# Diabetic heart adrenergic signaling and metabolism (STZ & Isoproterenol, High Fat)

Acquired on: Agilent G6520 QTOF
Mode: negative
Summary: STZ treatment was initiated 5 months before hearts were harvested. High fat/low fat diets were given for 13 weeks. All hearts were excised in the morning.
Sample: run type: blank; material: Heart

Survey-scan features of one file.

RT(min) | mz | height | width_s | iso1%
10.30 | 498.620 | 6.2e3 | 59 | -
10.36 | 678.483 | 1.2e4 | 62 | -
10.38 | 92.922 | 3.4e4 | 108 | -
10.38 | 794.397 | 1.9e4 | 65 | -
10.38 | 680.480 | 7.9e3 | 64 | -
10.40 | 796.394 | 1.7e4 | 66 | -
10.40 | 620.525 | 1.1e4 | 61 | -
10.40 | 676.485 | 1.0e4 | 62 | -
10.40 | 506.608 | 8.4e3 | 55 | -
10.40 | 440.663 | 6.6e3 | 51 | -
10.43 | 94.919 | 2.3e4 | 110 | -
10.43 | 562.568 | 2.1e4 | 56 | -
10.43 | 564.565 | 1.2e4 | 56 | -
10.45 | 502.614 | 2.1e4 | 57 | -
10.45 | 500.617 | 1.6e4 | 59 | -
10.45 | 324.749 | 8.0e3 | 59 | -
10.46 | 266.792 | 3.6e4 | 60 | -
10.46 | 618.528 | 1.1e4 | 61 | -
10.48 | 270.786 | 3.9e4 | 62 | -
10.48 | 560.571 | 2.3e4 | 55 | -
10.48 | 446.654 | 1.2e4 | 55 | -
10.50 | 272.783 | 1.3e4 | 61 | -
10.50 | 616.532 | 6.4e3 | 61 | 30
10.51 | 150.878 | 1.8e4 | 72 | -
10.51 | 152.875 | 1.7e4 | 73 | -
10.51 | 328.743 | 1.3e4 | 54 | -
10.51 | 622.522 | 7.5e3 | 55 | -
10.53 | 154.872 | 6.2e3 | 68 | -
10.54 | 268.789 | 6.1e4 | 60 | -
10.54 | 504.611 | 1.7e4 | 57 | -
10.54 | 442.660 | 1.5e4 | 55 | -
10.56 | 794.516 | 1.0e4 | 96 | 48
10.58 | 444.657 | 1.7e4 | 57 | -
10.58 | 326.746 | 1.5e4 | 59 | -
10.58 | 210.832 | 1.0e4 | 63 | -
10.58 | 208.835 | 7.4e3 | 58 | -
10.58 | 384.703 | 7.2e3 | 55 | -
10.59 | 558.574 | 1.7e4 | 55 | -
10.63 | 386.700 | 6.3e3 | 57 | -
10.73 | 270.963 | 8.2e3 | 70 | -
10.84 | 146.974 | 6.9e4 | 8 | 4
10.86 | 187.033 | 9.5e5 | 9 | 8
10.86 | 186.036 | 2.5e5 | 9 | -
10.86 | 201.028 | 2.1e5 | 6 | 7
10.86 | 1009.994 | 3.2e4 | 9 | 24
10.86 | 114.017 | 2.0e4 | 9 | -
10.86 | 313.037 | 1.8e4 | 6 | 12
10.86 | 226.912 | 8.7e3 | 6 | -
10.86 | 258.984 | 7.9e3 | 7 | -
10.86 | 256.838 | 7.7e3 | 6 | -
10.86 | 370.994 | 7.1e3 | 6 | -
10.86 | 293.021 | 6.8e3 | 4 | 16
10.86 | 258.836 | 6.7e3 | 6 | -
10.88 | 115.014 | 8.2e4 | 9 | -
10.88 | 223.009 | 2.8e4 | 6 | 7
10.88 | 220.999 | 2.2e4 | 15 | 9
10.88 | 89.019 | 1.6e4 | 8 | -
10.88 | 335.019 | 1.6e4 | 6 | 11
10.88 | 280.965 | 1.4e4 | 8 | -
10.88 | 168.955 | 9.5e3 | 8 | -
10.88 | 392.976 | 6.4e3 | 4 | -
10.89 | 171.018 | 2.8e4 | 8 | -
10.89 | 217.042 | 1.7e4 | 8 | 10
10.89 | 244.990 | 1.4e4 | 5 | 11
10.89 | 108.984 | 1.2e4 | 8 | -
10.89 | 111.000 | 1.1e4 | 8 | -
10.89 | 208.947 | 8.7e3 | 8 | -
10.89 | 364.946 | 8.4e3 | 5 | -
10.89 | 87.003 | 8.3e3 | 7 | -
10.89 | 419.000 | 6.3e3 | 5 | -
10.91 | 192.999 | 1.8e4 | 7 | 7
10.91 | 240.037 | 1.3e4 | 7 | 12
10.91 | 216.959 | 1.2e4 | 7 | -
10.91 | 274.917 | 8.6e3 | 6 | -
10.91 | 185.984 | 8.1e3 | 11 | -
10.91 | 190.984 | 6.7e3 | 7 | -
10.93 | 256.951 | 8.3e3 | 6 | -
10.93 | 274.999 | 7.7e3 | 6 | -
10.93 | 232.991 | 6.3e3 | 7 | -
10.93 | 322.921 | 6.2e3 | 7 | -
10.96 | 128.028 | 1.1e5 | 10 | 8
10.96 | 150.008 | 1.9e4 | 10 | -
10.96 | 255.970 | 7.8e3 | 9 | -
10.98 | 195.043 | 9.7e3 | 7 | -
10.99 | 328.969 | 1.1e4 | 25 | -
11.01 | 204.959 | 1.2e4 | 54 | -
11.03 | 141.009 | 7.1e4 | 58 | 6
11.03 | 59.010 | 2.0e4 | 147 | -
11.06 | 116.963 | 8.4e3 | 59 | -
11.08 | 246.969 | 1.8e4 | 36 | -
11.09 | 286.960 | 9.5e3 | 31 | 8
11.09 | 458.809 | 8.9e3 | 39 | -
11.09 | 310.919 | 7.8e3 | 40 | -
11.09 | 546.804 | 6.5e3 | 32 | -
11.11 | 506.813 | 1.1e4 | 33 | 7
11.11 | 824.696 | 6.8e3 | 29 | -
11.13 | 352.927 | 7.3e3 | 31 | -
11.14 | 400.852 | 2.1e4 | 38 | 6
11.14 | 440.843 | 8.5e3 | 37 | 8
11.14 | 564.771 | 6.3e3 | 34 | -
